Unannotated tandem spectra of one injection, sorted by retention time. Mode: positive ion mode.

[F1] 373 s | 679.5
# peak_mz,Abundance
679.5,100
406.8,19
424.2,18
437.2,16
679.6,16
179.1,16
621.0,15
247.1,14
409.2,14
573.4,14
542.8,12
315.1,12
676.4,12
279.1,11

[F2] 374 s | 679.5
# peak_mz,Abundance
679.5,100
679.3,27
344.8,26
474.7,26
255.1,25
652.4,25
153.1,24
224.9,24
356.1,24
331.2,22
456.8,21
677.9,20
598.5,20
375.2,18

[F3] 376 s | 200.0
# peak_mz,Abundance
122.9,100
138.9,98
157.0,68
139.0,52
159.0,41
177.0,32
88.2,28
113.0,28
167.0,28
175.0,28
157.0,27
89.8,25
91.4,25
123.6,24

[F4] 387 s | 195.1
# peak_mz,Abundance
139.0,100
121.0,69
157.0,62
57.9,49
157.0,48
56.0,45
139.0,43
94.1,39
121.1,38
95.1,34
149.1,33
153.0,32
170.0,32
148.0,31

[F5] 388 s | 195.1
# peak_mz,Abundance
175.0,100
121.0,96
157.0,69
175.0,54
148.9,41
162.0,41
150.1,39
121.0,38
133.7,36
139.0,36
95.0,35
139.0,35
105.1,34
75.3,32

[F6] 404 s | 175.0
# peak_mz,Abundance
138.9,100
149.1,34
77.8,22
175.0,22

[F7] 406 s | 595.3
# peak_mz,Abundance
595.3,100
509.2,33
163.0,29
250.9,29
253.1,25
262.9,25
255.1,23
317.2,23
158.6,22
297.2,21
392.8,21
294.9,21
220.9,20
240.9,20

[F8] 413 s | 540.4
# peak_mz,Abundance
340.3,100
283.3,85
102.1,47
284.3,36
123.1,29
367.3,16
341.3,16
283.3,15
128.1,15
386.5,11
110.1,11
423.5,10
432.1,10
122.1,10

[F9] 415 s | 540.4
# peak_mz,Abundance
283.3,100
340.3,100
102.1,30
341.3,28
366.3,27
123.1,20
540.4,19
119.0,16
89.8,16
270.8,15
103.1,15
205.0,14
222.6,14
134.1,14

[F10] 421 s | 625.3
# peak_mz,Abundance
625.3,100
540.9,88
147.1,85
304.1,68
471.4,68
477.8,68
521.3,66
202.1,65
563.5,65
293.2,62
431.2,62
625.4,60
303.1,56
389.2,56

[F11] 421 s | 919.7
# peak_mz,Abundance
790.0,100
565.9,77
649.2,77
378.9,73
566.0,73
337.0,71
229.9,70
720.3,66
361.2,64
629.7,64
615.6,61
261.1,59
204.0,57
660.5,57

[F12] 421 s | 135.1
# peak_mz,Abundance
120.1,100
134.9,41
121.1,35

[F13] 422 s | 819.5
# peak_mz,Abundance
421.2,100
321.1,33
233.1,21
519.1,21
352.0,19
633.7,18
315.3,17
422.2,17
434.9,16
676.7,15
147.0,15
512.9,15
516.9,15
558.1,15

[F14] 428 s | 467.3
# peak_mz,Abundance
467.3,100
368.3,55
362.6,34
364.3,32
339.1,29
265.1,26
465.2,26
464.0,23
368.4,23
343.9,21
390.8,21
467.2,21
146.4,21
222.9,21

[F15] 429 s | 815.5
# peak_mz,Abundance
815.5,100
815.6,27
722.9,27
700.0,24
191.1,23
527.2,22
528.2,22
482.8,21
519.3,21
478.3,21
414.9,20
270.2,20
699.2,20
342.9,19

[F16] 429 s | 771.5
# peak_mz,Abundance
771.5,100
200.1,19
108.7,14
279.9,14
231.2,14
271.2,13
79.6,13
391.2,12
383.2,12
215.1,11
555.5,11
389.3,11
495.3,11
243.1,10

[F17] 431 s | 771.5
# peak_mz,Abundance
771.5,100
215.1,16
227.0,14
202.1,11
201.1,10
346.2,10
771.6,9
495.3,9
227.1,9
684.9,9
288.9,9
296.9,9
566.7,8
596.6,8

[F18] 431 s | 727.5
# peak_mz,Abundance
727.5,100
115.1,18
641.3,17
226.9,14
232.1,12
277.2,12
333.3,12
608.7,12
215.1,11
596.8,11
401.2,11
411.1,11
678.4,11
665.1,11

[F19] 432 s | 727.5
# peak_mz,Abundance
727.5,100
188.1,12
496.8,12
641.4,11
135.0,11
301.1,11
725.5,11
235.1,10
171.1,10
115.0,10
303.1,10
727.2,10
641.1,9
215.1,9

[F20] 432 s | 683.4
# peak_mz,Abundance
683.4,100
597.3,13
257.1,13
464.3,11
391.3,10
345.2,10
346.0,9
409.2,9
72.9,9
74.1,9
301.2,9
232.1,9
291.2,9
413.3,8

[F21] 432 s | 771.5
# peak_mz,Abundance
771.5,100
181.1,43
226.9,30
401.2,27
187.5,27
418.9,27
142.1,25
768.5,25
91.0,25
111.1,25
419.2,25
409.2,24
409.2,24
487.4,24

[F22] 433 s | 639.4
# peak_mz,Abundance
639.4,100
344.9,27
391.7,24
109.6,23
639.5,22
487.3,22
134.1,21
301.1,21
513.3,21
541.3,21
274.1,20
422.3,20
231.9,20
493.5,20

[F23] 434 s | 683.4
# peak_mz,Abundance
683.4,100
216.1,11
597.3,10
419.2,9
155.1,8
159.0,8
141.1,8
412.2,8
181.1,7
163.2,7
375.0,7
93.4,7
193.6,7
142.1,7

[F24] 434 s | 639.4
# peak_mz,Abundance
639.4,100
637.4,10
553.3,10
111.0,9
185.1,9
391.2,9
301.1,8
184.1,8
622.2,8
205.1,7
567.3,7
155.1,7
234.9,7
384.8,7

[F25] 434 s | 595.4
# peak_mz,Abundance
595.4,100
319.2,44
156.1,38
592.4,36
171.1,34
157.1,33
331.2,33
227.1,32
399.6,32
180.2,31
298.9,31
328.9,31
593.4,31
58.6,30

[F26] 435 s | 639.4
# peak_mz,Abundance
639.4,100
553.3,21
186.1,9
315.2,9
509.3,7
437.9,7
183.1,7
554.3,7
422.9,7
155.1,6
375.2,6
141.1,6
170.1,6
188.1,6

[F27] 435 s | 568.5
# peak_mz,Abundance
311.3,100
368.4,82
369.4,35
119.3,24
159.0,24
123.1,23
298.9,21
390.9,21
181.2,20
359.3,20
94.1,20
226.9,19
227.0,18
230.9,18

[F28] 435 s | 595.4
# peak_mz,Abundance
595.4,100
509.3,33
243.1,19
545.1,17
142.1,16
199.1,14
293.2,14
524.4,14
187.1,13
240.9,13
58.3,13
234.3,13
155.1,12
227.1,12

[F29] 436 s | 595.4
# peak_mz,Abundance
595.4,100
510.3,17
509.3,13
155.1,12
199.1,10
375.2,9
156.1,8
170.1,7
243.1,6
331.2,6
347.2,6
261.1,6
65.3,6
91.0,6

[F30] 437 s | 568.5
# peak_mz,Abundance
368.4,100
369.4,64
311.3,53
476.8,47
479.2,42
566.3,39
241.1,37
333.2,32
123.1,31
409.8,30
102.1,29
62.1,28
227.0,27
159.0,26

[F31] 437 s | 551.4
# peak_mz,Abundance
551.4,100
112.1,12
518.8,12
74.0,11
287.1,11
233.1,10
149.0,10
262.1,10
420.3,10
171.1,10
393.3,9
111.0,9
222.1,9
551.3,9

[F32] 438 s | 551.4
# peak_mz,Abundance
551.4,100
465.2,29
127.0,15
111.0,9
199.1,8
425.2,7
215.1,6
171.1,6
465.3,6
271.1,6
155.1,6
303.1,6
188.1,5
201.6,5

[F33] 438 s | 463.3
# peak_mz,Abundance
463.3,100
428.8,22
188.1,22
181.0,22
203.4,21
170.1,18
171.1,18
286.4,17
114.0,17
199.1,17
329.2,17
455.0,17
461.3,16
346.9,16

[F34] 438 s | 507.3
# peak_mz,Abundance
507.3,100
207.1,14
243.1,10
307.2,10
361.2,10
379.2,9
395.2,9
432.3,9
480.3,9
110.0,9
263.1,9
326.9,9
271.5,9
111.0,9

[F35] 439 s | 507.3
# peak_mz,Abundance
507.3,100
171.1,18
243.1,16
421.2,13
156.1,12
215.1,12
123.1,10
381.2,10
421.3,8
155.1,7
50.1,7
111.0,7
142.1,7
259.1,6

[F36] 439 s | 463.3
# peak_mz,Abundance
463.3,100
199.1,25
156.1,15
377.2,14
337.2,14
337.2,11
451.2,9
142.1,8
391.2,8
98.6,8
186.1,8
127.0,7
111.0,7
218.1,7

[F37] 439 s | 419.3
# peak_mz,Abundance
419.3,100
293.1,44
142.1,29
49.6,26
187.0,26
293.2,26
222.9,23
109.1,22
249.2,21
417.3,20
137.1,18
75.4,17
333.2,17
257.5,16

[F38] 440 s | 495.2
# peak_mz,Abundance
480.3,100
159.0,98
91.0,92
233.1,90
55.5,87
220.9,87
365.2,83
184.1,77
416.5,77
456.8,77
446.2,73
135.1,70
233.1,70
95.1,68

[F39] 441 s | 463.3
# peak_mz,Abundance
463.3,100
127.0,16
111.0,11
378.2,9
125.1,7
199.1,7
377.2,5
186.1,5
142.1,5
419.3,4
244.1,4
463.1,4
260.0,4
337.2,4

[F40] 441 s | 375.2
# peak_mz,Abundance
375.3,100
249.1,27
108.2,20
307.2,19
237.2,16
262.9,15
234.1,15
148.6,14
162.0,14
263.1,14
155.1,13
172.7,12
285.0,12
319.2,11

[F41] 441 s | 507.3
# peak_mz,Abundance
507.3,100
421.2,30
505.3,24
507.4,19
259.1,15
385.8,15
111.0,15
381.2,13
287.1,13
155.1,12
463.2,12
194.1,12
127.0,12
504.3,12

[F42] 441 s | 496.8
# peak_mz,Abundance
288.5,100
331.2,96
496.7,96
245.1,92
493.3,92
159.0,87
323.1,87
277.1,83
364.3,83
496.8,79
266.9,75
228.0,73
185.2,71
490.8,71

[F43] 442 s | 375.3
# peak_mz,Abundance
375.3,100
248.1,14
93.9,14
187.1,14
289.1,13
369.8,13
121.8,12
249.1,12
335.3,12
111.0,11
219.9,11
319.2,11
309.2,10
204.1,10

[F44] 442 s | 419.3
# peak_mz,Abundance
419.3,100
293.1,12
292.1,7
419.6,5
231.1,5
355.2,5
363.1,5
294.1,5
116.5,4
171.1,4
361.3,4
96.1,4
263.2,4
419.0,4

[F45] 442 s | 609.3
# peak_mz,Abundance
609.3,100
607.3,19
474.9,18
365.2,16
538.9,16
609.4,14
150.6,14
437.3,14
107.9,14
292.9,14
607.4,14
609.1,13
507.2,13
607.4,13

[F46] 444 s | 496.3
# peak_mz,Abundance
496.3,100
213.1,32
139.0,30
139.2,28
190.0,27
338.8,27
159.0,25
496.2,24
121.1,24
493.3,24
341.2,23
496.6,22
227.0,21
227.0,21

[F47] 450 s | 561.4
# peak_mz,Abundance
561.4,100
288.9,26
312.9,21
244.9,19
403.3,17
561.3,17
273.1,17
500.4,17
179.1,17
184.9,17
234.1,17
331.3,16
359.1,16
559.2,16

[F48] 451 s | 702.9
# peak_mz,Abundance
227.0,100
159.0,76
135.0,34
223.1,32
700.0,32
149.1,30
531.4,30
349.2,30
701.0,28
193.1,28
699.5,28
53.4,27
183.1,27
507.3,27

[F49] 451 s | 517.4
# peak_mz,Abundance
517.4,100
263.1,37
227.0,32
514.8,30
457.3,28
278.1,27
315.2,25
346.3,25
141.8,24
219.1,24
300.9,24
408.1,23
517.5,22
259.1,22

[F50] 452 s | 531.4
# peak_mz,Abundance
531.4,100
479.8,30
201.1,30
528.4,27
399.2,26
413.2,26
487.1,25
122.0,25
524.4,24
304.1,23
397.3,23
529.4,23
185.0,22
487.4,22

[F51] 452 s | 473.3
# peak_mz,Abundance
473.3,100
473.3,21
424.0,17
251.0,17
419.3,15
176.4,14
370.9,14
310.0,14
123.1,13
265.5,13
471.3,13
273.2,12
280.9,12
156.0,12

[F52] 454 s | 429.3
# peak_mz,Abundance
429.3,100
159.0,20
429.2,12
385.2,12
227.0,12
68.5,11
149.5,11
353.2,10
393.6,10
361.3,10
319.2,9
358.8,9
385.1,9
429.4,9

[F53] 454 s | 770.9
# peak_mz,Abundance
226.9,100
362.9,47
770.5,30
456.8,29
707.6,28
371.1,27
768.7,27
322.9,26
193.1,25
280.1,25
222.9,25
251.2,25
645.3,25
71.4,24

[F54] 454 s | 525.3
# peak_mz,Abundance
525.3,100
489.3,47
183.1,45
446.3,39
184.9,39
523.3,39
320.9,37
206.1,35
285.2,33
357.2,32
399.8,32
191.1,32
322.9,32
342.9,31

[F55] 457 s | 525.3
# peak_mz,Abundance
525.4,100
184.9,28
239.1,27
172.8,21
284.9,20
304.9,20
466.3,20
477.3,20
56.6,19
325.8,19
267.1,18
322.9,18
509.2,17
362.3,17

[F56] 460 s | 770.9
# peak_mz,Abundance
227.0,100
159.0,53
362.9,40
125.1,29
365.9,29
216.5,27
250.8,26
363.9,26
555.0,26
294.9,25
489.2,25
419.2,24
551.4,24
216.9,23

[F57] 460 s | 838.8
# peak_mz,Abundance
226.9,100
362.9,35
228.0,30
449.2,29
603.8,28
430.9,26
694.8,25
311.1,24
838.6,24
430.2,23
169.0,22
658.0,22
696.7,22
310.1,21

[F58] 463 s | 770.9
# peak_mz,Abundance
227.0,100
213.1,33
247.9,32
264.1,30
601.3,30
326.8,28
502.9,28
291.1,27
123.0,27
768.6,27
618.9,26
322.9,25
301.2,24
305.1,24

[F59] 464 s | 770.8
# peak_mz,Abundance
226.9,100
362.9,29
660.4,25
81.6,25
159.0,24
750.2,23
103.1,22
293.1,22
71.2,21
294.9,21
750.8,21
345.2,20
430.3,20
745.5,19

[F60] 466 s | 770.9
# peak_mz,Abundance
226.9,100
159.0,85
288.9,40
391.3,33
340.3,32
306.9,31
227.5,31
162.7,30
332.3,30
306.2,29
657.6,28
331.3,27
107.1,27
228.0,27

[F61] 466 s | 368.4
# peak_mz,Abundance
368.4,100
84.2,14
260.3,12
323.0,12
267.2,11
324.3,11
227.0,7
333.6,6

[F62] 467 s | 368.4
# peak_mz,Abundance
368.4,100
122.1,17
69.5,15
366.6,15
48.7,14
306.3,14
230.1,11
146.2,9
339.1,9
108.4,8
207.9,8
236.1,5
110.9,5
58.0,4

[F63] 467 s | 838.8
# peak_mz,Abundance
227.0,100
430.9,48
362.9,32
607.8,22
182.9,22
262.2,22
159.0,21
566.9,21
198.1,20
798.7,20
173.1,19
397.2,19
716.3,19
739.0,19

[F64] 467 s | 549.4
# peak_mz,Abundance
549.3,100
549.4,57
528.4,41
252.8,40
459.4,38
539.8,38
308.2,37
371.2,37
546.4,36
305.1,34
186.1,33
367.0,33
415.2,31
443.7,31

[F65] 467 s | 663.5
# peak_mz,Abundance
663.5,100
563.4,36
420.8,35
223.1,33
465.3,33
80.7,33
523.9,33
184.1,32
371.2,31
507.3,31
191.1,30
349.9,30
219.1,29
253.0,29

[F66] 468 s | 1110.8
# peak_mz,Abundance
226.9,100
306.5,47
404.3,44
685.4,42
534.9,41
898.3,41
362.9,40
159.0,38
227.0,38
687.9,38
253.1,37
702.8,37
835.2,36
895.7,36

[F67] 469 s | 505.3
# peak_mz,Abundance
505.3,100
121.1,75
419.3,62
120.8,59
138.1,56
92.0,49
109.1,49
460.6,49
135.0,48
141.0,48
461.3,48
262.9,47
505.4,46
371.2,45

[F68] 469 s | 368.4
# peak_mz,Abundance
368.4,100
368.5,22
106.5,19
324.3,19
109.1,16
174.1,16
203.0,14
232.8,13
283.1,13
235.1,10
48.2,4

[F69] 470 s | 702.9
# peak_mz,Abundance
227.0,100
159.0,37
228.0,28
525.4,27
700.5,25
698.9,23
49.1,22
496.8,21
121.1,20
227.0,20
160.0,20
116.2,19
135.3,19
233.1,19

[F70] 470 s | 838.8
# peak_mz,Abundance
227.0,100
362.9,76
159.0,44
838.5,34
372.3,31
182.1,28
430.9,28
333.9,25
606.4,25
439.1,23
523.3,23
751.7,23
476.3,22
547.3,22

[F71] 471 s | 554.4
# peak_mz,Abundance
554.4,100
155.8,45
554.5,44
554.6,42
532.0,41
371.2,40
175.1,38
554.7,37
554.3,36
172.1,35
197.1,33
333.9,32
434.9,32
149.0,31

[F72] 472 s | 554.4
# peak_mz,Abundance
554.4,100
159.0,26
273.1,23
472.4,22
237.1,21
554.2,21
213.1,20
541.1,19
554.0,19
552.4,19
397.2,18
263.1,18
306.2,18
215.1,17

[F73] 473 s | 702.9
# peak_mz,Abundance
227.0,100
159.0,42
702.5,31
333.3,22
676.8,22
329.2,20
248.9,19
579.3,19
700.4,19
701.0,19
114.4,19
158.4,19
351.3,19
227.9,18

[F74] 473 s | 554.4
# peak_mz,Abundance
554.4,100
123.1,21
240.9,19
260.2,18
401.9,18
284.8,17
389.2,17
331.2,16
198.1,16
222.9,16
262.9,16
340.2,16
277.2,15
513.3,15

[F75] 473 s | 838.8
# peak_mz,Abundance
226.9,100
159.0,66
362.9,45
430.9,37
373.2,35
294.9,33
203.1,32
147.7,32
448.8,28
278.2,26
472.2,26
538.8,26
810.7,26
362.9,25

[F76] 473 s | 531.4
# peak_mz,Abundance
531.4,100
517.5,34
529.5,33
237.1,31
261.2,31
127.8,31
129.0,31
214.1,31
529.4,29
119.7,28
159.0,28
101.1,28
218.9,28
282.2,26

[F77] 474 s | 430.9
# peak_mz,Abundance
431.3,100
91.0,84
388.1,75
119.0,73
107.1,69
159.0,67
169.1,67
311.3,64
307.1,63
227.0,60
184.9,58
129.0,57
429.3,55
212.1,52

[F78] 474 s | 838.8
# peak_mz,Abundance
227.0,100
838.8,27
430.9,26
838.6,22
362.9,20
159.0,19
355.3,16
527.5,16
432.3,16
497.4,16
218.1,15
105.0,14
293.4,14
189.1,14

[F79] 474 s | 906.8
# peak_mz,Abundance
227.0,100
362.9,40
299.1,21
453.2,20
668.6,19
443.2,19
159.0,18
229.0,18
261.5,18
548.8,18
519.9,17
737.5,17
678.8,17
866.9,17

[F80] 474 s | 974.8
# peak_mz,Abundance
227.0,100
430.9,68
363.9,39
362.9,30
147.0,29
222.5,28
600.8,27
227.0,26
748.9,26
540.2,25
159.0,24
773.8,24
296.7,23
693.8,23

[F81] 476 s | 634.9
# peak_mz,Abundance
227.0,100
159.0,66
426.9,36
225.1,34
148.2,31
511.5,27
283.3,27
132.5,26
91.0,26
221.1,26
350.8,26
593.0,26
364.2,25
460.2,23

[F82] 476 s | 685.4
# peak_mz,Abundance
685.4,100
620.5,42
683.6,42
312.3,40
308.2,39
685.5,39
649.4,38
683.4,38
159.0,37
402.2,37
165.2,36
508.7,36
164.1,35
685.6,35

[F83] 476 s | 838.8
# peak_mz,Abundance
227.0,100
159.0,31
362.9,25
429.1,15
837.2,15
430.9,15
581.5,15
429.3,14
273.1,14
553.5,14
289.9,13
365.2,13
432.9,13
649.5,13

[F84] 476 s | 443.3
# peak_mz,Abundance
443.3,100
52.2,33
403.3,32
307.0,28
171.0,27
253.2,26
133.0,25
312.1,24
138.1,21
240.9,20
135.0,19
373.2,19
372.2,18
312.9,17

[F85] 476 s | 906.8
# peak_mz,Abundance
227.0,100
362.9,35
430.9,24
159.0,21
277.2,18
87.0,17
174.9,17
669.9,17
227.6,15
416.9,15
49.1,15
358.0,14
641.4,14
80.5,14

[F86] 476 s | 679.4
# peak_mz,Abundance
679.4,100
133.1,50
408.6,50
395.3,49
437.8,49
439.4,46
641.4,45
159.0,43
176.0,43
133.0,42
239.2,42
319.2,42
642.4,42
677.4,40

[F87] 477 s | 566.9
# peak_mz,Abundance
159.0,100
564.4,34
564.9,31
226.9,30
184.9,30
565.2,28
567.0,27
565.3,25
85.6,25
173.1,24
108.4,24
216.6,23
158.7,22
346.1,22

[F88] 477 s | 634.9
# peak_mz,Abundance
159.0,100
227.0,94
139.6,40
163.9,33
227.0,32
91.0,30
95.2,28
288.9,28
289.1,28
476.3,28
612.4,28
270.9,27
303.0,27
128.3,26

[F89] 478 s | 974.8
# peak_mz,Abundance
227.0,100
430.9,70
294.9,58
498.9,48
501.9,43
230.9,41
659.3,41
362.9,39
524.8,37
185.9,33
247.1,33
591.3,33
311.0,32
278.7,31

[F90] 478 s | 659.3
# peak_mz,Abundance
659.3,100
391.2,11
659.4,9
659.1,9
219.1,8
272.9,7
646.1,7
170.6,7
654.9,7
659.4,7
243.7,7
439.1,7
336.9,6
439.2,6

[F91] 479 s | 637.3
# peak_mz,Abundance
581.2,100
337.0,93
525.2,51
582.2,48
393.1,34
147.1,26
226.9,25
526.2,24
338.0,24
637.3,17
189.2,13
469.1,13
121.1,13
239.0,12

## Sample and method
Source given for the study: Actinomyces
Acquired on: maXis
Dataset: ICBG Stuffs Upload
